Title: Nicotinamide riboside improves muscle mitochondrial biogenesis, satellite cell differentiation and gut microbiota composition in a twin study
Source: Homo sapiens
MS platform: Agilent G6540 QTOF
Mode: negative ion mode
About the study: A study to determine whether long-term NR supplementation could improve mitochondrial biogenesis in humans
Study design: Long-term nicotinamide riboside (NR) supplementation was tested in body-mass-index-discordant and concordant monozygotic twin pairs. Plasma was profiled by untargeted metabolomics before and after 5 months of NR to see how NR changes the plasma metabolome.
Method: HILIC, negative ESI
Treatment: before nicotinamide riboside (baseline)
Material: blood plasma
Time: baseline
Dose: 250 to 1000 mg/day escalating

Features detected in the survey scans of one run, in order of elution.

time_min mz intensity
3.55 382.998 1.3e3
3.55 502.998 1.2e3
3.55 679.002 9.6e2
3.55 362.989 9.1e2
3.55 644.993 8.4e2
3.56 564.995 1.1e3
3.56 520.997 1.1e3
3.56 570.999 1.1e3
3.56 258.999 1.0e3
3.56 635.006 9.0e2
3.57 368.993 1.3e3
3.57 406.995 1.2e3
3.57 308.994 1.1e3
3.57 629.006 9.9e2
3.57 465.004 8.9e2
3.58 582.997 1.2e3
3.58 400.997 1.1e3
3.58 470.996 1.1e3
3.58 558.998 1.0e3
3.58 498.994 9.7e2
3.58 340.999 8.9e2
3.58 811.006 8.9e2
3.58 697.001 8.7e2
3.59 572.997 1.2e3
3.59 496.995 1.1e3
3.59 518.997 1.1e3
3.59 432.997 1.1e3
3.59 749.003 9.8e2
3.59 638.998 8.8e2
3.59 911.005 8.4e2
3.59 921.018 8.2e2
3.60 392.992 1.2e3
3.60 280.993 9.5e2
3.60 446.995 9.1e2
3.60 699.005 9.0e2
3.60 775.010 8.5e2
3.60 769.002 8.2e2
3.61 334.996 1.2e3
3.61 500.997 1.2e3
3.61 386.997 1.1e3
